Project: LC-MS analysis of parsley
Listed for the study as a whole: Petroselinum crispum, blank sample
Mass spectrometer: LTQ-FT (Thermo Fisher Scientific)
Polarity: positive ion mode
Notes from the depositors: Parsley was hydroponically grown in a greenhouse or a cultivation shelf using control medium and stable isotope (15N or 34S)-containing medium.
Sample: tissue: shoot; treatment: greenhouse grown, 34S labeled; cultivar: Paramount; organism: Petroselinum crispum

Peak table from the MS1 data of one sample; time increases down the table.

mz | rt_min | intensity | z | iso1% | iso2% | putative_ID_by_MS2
515.321 | 81.20 | 1.3e5 | - | - | - |
839.566 | 81.20 | 6.8e3 | - | - | - |
397.216 | 81.50 | 5.1e3 | - | - | - |
520.339 | 82.11 | 3.4e6 | 1 | 29 | 5 | C26H50NO7P [M+H]+
1072.596 | 82.11 | 1.5e4 | - | - | - |
356.462 | 82.11 | 1.3e4 | - | - | - |
711.492 | 82.11 | 1.1e4 | - | - | - |
193.086 | 82.41 | 1.7e5 | - | - | - |
786.426 | 82.41 | 1.2e5 | - | - | - |
772.585 | 82.41 | 8.1e4 | - | - | - | PE 38:2, C43H82NO8P [M+H]+
1135.321 | 82.41 | 7.8e4 | 3 | 133 | - |
376.288 | 82.41 | 6.0e4 | 1 | 17 | - |
678.470 | 82.41 | 5.8e4 | - | - | - |
283.206 | 82.41 | 5.2e4 | - | - | - |
343.266 | 82.41 | 5.0e4 | - | - | - |
341.250 | 82.41 | 4.6e4 | - | - | - |
758.568 | 82.41 | 4.2e4 | 1 | 27 | - |
345.282 | 82.41 | 3.5e4 | - | - | - |
359.261 | 82.41 | 2.2e4 | - | - | - |
301.216 | 82.41 | 1.8e4 | - | - | - |
770.569 | 82.41 | 1.7e4 | - | - | - |
784.582 | 82.41 | 1.5e4 | - | - | - |
782.567 | 82.41 | 1.4e4 | - | - | - |
502.283 | 82.41 | 1.2e4 | - | - | - |
383.366 | 82.41 | 7.9e3 | - | - | - |
357.245 | 82.41 | 7.6e3 | - | - | - |
250.209 | 82.41 | 7.2e3 | - | - | - |
271.188 | 82.41 | 5.6e3 | - | - | - |
784.430 | 82.71 | 5.6e4 | 1 | 32 | - |
305.101 | 82.71 | 1.6e4 | - | - | - |
1072.849 | 82.71 | 1.4e4 | - | - | - |
297.242 | 82.71 | 6.6e3 | - | - | - |
433.258 | 83.01 | 1.2e6 | 1 | 27 | - | C25H37O6+
450.285 | 83.01 | 7.2e5 | 1 | 28 | - |
455.241 | 83.01 | 1.3e5 | - | - | - |
471.215 | 83.01 | 9.4e4 | - | - | - |
732.559 | 83.01 | 7.7e3 | - | - | - |
373.237 | 83.28 | 4.9e6 | - | - | - | C23H33O4+
355.227 | 83.28 | 2.7e6 | - | - | - | C23H31O3+
371.222 | 83.28 | 6.0e5 | 1 | 28 | - |
520.344 | 83.56 | 1.7e4 | - | - | - |
213.148 | 84.14 | 1.1e5 | - | - | - |
283.263 | 84.14 | 4.4e3 | - | - | - |
1072.344 | 84.44 | 1.5e4 | - | - | - |
378.212 | 84.44 | 8.0e3 | - | - | - |
732.546 | 84.44 | 7.9e3 | - | - | - |
837.565 | 84.44 | 4.5e3 | - | - | - |
756.455 | 84.74 | 2.4e4 | - | - | - |
565.153 | 84.74 | 1.0e4 | - | - | - |
550.334 | 84.74 | 5.9e3 | - | - | - |
1072.098 | 85.05 | 1.3e4 | 2 | 121 | - |
445.120 | 85.05 | 8.6e3 | - | - | - |
541.281 | 85.05 | 4.8e3 | - | - | - |
663.409 | 85.35 | 1.1e4 | - | - | - |
342.253 | 85.35 | 6.7e3 | - | - | - |
301.216 | 85.35 | 6.1e3 | - | - | - |
207.159 | 85.35 | 6.1e3 | - | - | - |
305.101 | 85.35 | 5.1e3 | - | - | - |
815.539 | 85.66 | 3.3e4 | - | - | - |
480.308 | 85.96 | 1.1e5 | - | - | - | LPE 18:1, C23H46NO7P [M+H]+
751.426 | 85.96 | 1.5e4 | - | - | - |
665.393 | 85.96 | 1.1e4 | - | - | - |
248.201 | 86.25 | 4.0e5 | 1 | 22 | - |
534.364 | 86.25 | 1.9e5 | - | - | - |
522.283 | 86.25 | 7.9e4 | - | - | - |
774.588 | 86.25 | 9.0e3 | - | - | - |
279.158 | 86.25 | 6.4e3 | - | - | - |
700.429 | 86.55 | 6.2e4 | 1 | 36 | - |
485.287 | 86.55 | 2.7e4 | - | - | - |
184.090 | 86.55 | 7.9e3 | - | - | - |
467.275 | 86.86 | 6.9e3 | - | - | - |
346.284 | 86.86 | 6.6e3 | - | - | - |
572.524 | 86.86 | 5.6e3 | - | - | - |
496.340 | 87.15 | 3.0e6 | 1 | 28 | 5 | C24H51NO7P+
193.086 | 87.15 | 6.4e4 | - | - | - | C11H13O3+
849.999 | 87.15 | 9.9e3 | - | - | - |
271.096 | 87.43 | 3.1e6 | 1 | 18 | - | C16H15O4+
203.034 | 87.43 | 2.9e5 | - | - | - | C11H7O4+
442.006 | 87.43 | 1.7e4 | - | - | - |
759.573 | 87.43 | 1.5e4 | - | - | - |
356.458 | 87.43 | 1.5e4 | - | - | - |
381.042 | 87.43 | 1.5e4 | - | - | - |
565.159 | 87.43 | 1.3e4 | - | - | - |
189.075 | 87.43 | 4.8e3 | - | - | - |
773.589 | 87.69 | 3.5e4 | - | - | - |
814.553 | 87.69 | 3.0e4 | 1 | 51 | - |
812.560 | 87.69 | 1.4e4 | - | - | - |
486.289 | 87.69 | 8.9e3 | - | - | - |
762.526 | 88.29 | 9.0e3 | - | - | - |
697.482 | 88.29 | 8.3e3 | - | - | - |
480.158 | 88.29 | 7.2e3 | - | - | - |
746.564 | 88.29 | 6.5e3 | - | - | - |
355.227 | 88.60 | 1.2e4 | - | - | - |
728.524 | 88.90 | 6.6e3 | - | - | - |
224.185 | 88.90 | 4.9e3 | - | - | - |
172.169 | 88.90 | 4.4e3 | - | - | - |
633.413 | 88.90 | 4.1e3 | - | - | - |
329.287 | 89.20 | 1.4e4 | - | - | - |
550.337 | 89.20 | 8.5e3 | - | - | - |
819.527 | 89.20 | 8.2e3 | - | - | - |
389.181 | 89.20 | 5.4e3 | - | - | - |
477.359 | 89.20 | 4.6e3 | - | - | - |
835.555 | 89.51 | 3.8e3 | - | - | - |
522.356 | 89.81 | 2.2e5 | 1 | 28 | - | C26H53NO7P+
718.471 | 89.81 | 3.0e4 | - | - | - |
297.242 | 89.81 | 6.2e3 | - | - | - |
271.225 | 89.81 | 4.5e3 | - | - | - |
250.208 | 89.81 | 4.0e3 | - | - | - |
328.274 | 90.11 | 1.4e4 | - | - | - |
745.498 | 90.11 | 8.2e3 | - | - | - |
714.505 | 90.11 | 7.3e3 | - | - | - |
478.317 | 90.43 | 3.2e4 | - | - | - |
687.493 | 90.43 | 8.6e3 | - | - | - |
380.229 | 90.43 | 4.1e3 | - | - | - |
776.531 | 90.74 | 9.9e3 | - | - | - |
565.152 | 90.74 | 7.6e3 | - | - | - |
287.222 | 90.74 | 3.9e3 | - | - | - |
357.205 | 91.07 | 5.9e4 | - | - | - |
554.515 | 91.07 | 3.2e4 | 1 | 38 | - |
193.086 | 91.07 | 1.7e4 | - | - | - |
712.494 | 91.07 | 9.0e3 | - | - | - |
756.543 | 91.07 | 4.0e3 | - | - | - |
327.271 | 91.37 | 6.9e4 | - | - | - |
283.206 | 91.37 | 1.2e4 | - | - | - |
541.284 | 91.37 | 8.3e3 | - | - | - |
575.504 | 91.37 | 6.3e3 | - | - | - |
376.232 | 91.37 | 4.1e3 | - | - | - |
617.422 | 91.68 | 1.8e4 | - | - | - |
327.231 | 91.68 | 1.8e4 | - | - | - |
428.338 | 91.68 | 8.4e3 | - | - | - |
888.532 | 91.98 | 3.3e5 | 1 | 48 | 15 |
853.493 | 91.98 | 1.1e5 | 1 | 52 | - |
673.432 | 91.98 | 3.8e4 | - | - | - |
893.487 | 91.98 | 3.3e4 | 1 | 50 | - |
692.448 | 91.98 | 2.7e4 | - | - | - |
688.494 | 91.98 | 1.1e4 | - | - | - |
762.523 | 91.98 | 7.2e3 | - | - | - |
623.384 | 91.98 | 5.8e3 | - | - | - |
264.232 | 92.40 | 1.0e5 | - | - | - | C17H30NO+
555.178 | 92.40 | 5.8e3 | - | - | - |
653.157 | 92.40 | 4.7e3 | - | - | - |
337.274 | 92.40 | 4.0e3 | - | - | - |
449.267 | 92.71 | 3.5e4 | 1 | 32 | - |
842.566 | 92.71 | 2.0e4 | - | - | - |
203.179 | 92.71 | 8.0e3 | - | - | - |
466.292 | 93.01 | 2.3e4 | - | - | - |
821.526 | 93.01 | 1.8e4 | - | - | - |
812.557 | 93.01 | 1.1e4 | - | - | - |
771.571 | 93.01 | 5.1e3 | - | - | - |
193.086 | 93.32 | 3.3e4 | - | - | - |
315.232 | 93.32 | 2.2e4 | - | - | - |
205.195 | 93.32 | 2.2e4 | - | - | - |
840.565 | 93.32 | 1.7e4 | - | - | - |
477.358 | 93.32 | 4.9e3 | - | - | - |
704.522 | 93.62 | 1.2e4 | - | - | - |
745.496 | 93.62 | 7.3e3 | - | - | - |
859.481 | 93.62 | 7.0e3 | - | - | - |
207.159 | 93.62 | 6.6e3 | - | - | - |
330.289 | 93.62 | 3.9e3 | - | - | - |
828.540 | 93.93 | 1.3e5 | 1 | 47 | 15 |
814.553 | 93.93 | 2.3e4 | 1 | 45 | - |
733.474 | 93.93 | 4.7e3 | - | - | - |
480.275 | 93.93 | 4.1e3 | - | - | - |
618.427 | 94.23 | 1.2e5 | - | - | - |
635.431 | 94.23 | 1.0e5 | 1 | 41 | 11 |
617.421 | 94.23 | 1.0e5 | - | - | - |
730.475 | 94.23 | 7.5e4 | - | - | - |
601.425 | 94.23 | 4.0e4 | - | - | - |
599.408 | 94.23 | 2.2e4 | 1 | 37 | - |
633.412 | 94.23 | 1.2e4 | - | - | - |
812.572 | 94.23 | 8.3e3 | - | - | - |
862.559 | 94.23 | 6.9e3 | - | - | - |
581.396 | 94.23 | 4.4e3 | - | - | - |
279.159 | 94.53 | 1.1e5 | - | - | - |
264.232 | 94.53 | 6.3e4 | - | - | - | C17H30NO+
351.159 | 94.53 | 2.1e4 | - | - | - |
634.418 | 94.53 | 1.3e4 | - | - | - |
798.602 | 94.53 | 9.8e3 | - | - | - |
615.402 | 94.53 | 8.4e3 | - | - | - |
697.479 | 94.53 | 8.1e3 | - | - | - |
421.201 | 94.84 | 5.6e4 | - | - | - |
859.471 | 94.84 | 6.1e3 | - | - | - |
532.327 | 94.84 | 4.7e3 | - | - | - |
698.448 | 95.14 | 1.8e6 | 1 | 42 | 10 |
663.411 | 95.14 | 5.8e5 | 1 | 40 | - |
645.401 | 95.14 | 4.0e5 | 1 | 39 | - |
703.403 | 95.14 | 1.6e5 | - | - | - |
716.460 | 95.14 | 4.3e4 | - | - | - |
534.343 | 95.14 | 1.3e4 | - | - | - |
312.363 | 95.14 | 4.7e3 | - | - | - |
719.378 | 95.44 | 2.6e5 | 1 | 37 | - |
501.358 | 95.44 | 2.3e5 | - | - | - |
271.188 | 95.44 | 4.7e3 | - | - | - |
250.210 | 95.44 | 3.5e3 | - | - | - |
287.092 | 95.75 | 2.9e4 | - | - | - |
371.222 | 96.05 | 1.2e6 | - | - | - | C23H31O4+
353.211 | 96.05 | 2.3e5 | - | - | - | C23H29O3+
601.426 | 96.05 | 4.0e4 | - | - | - |
714.508 | 96.05 | 1.3e4 | - | - | - |
789.285 | 96.05 | 9.5e3 | - | - | - |
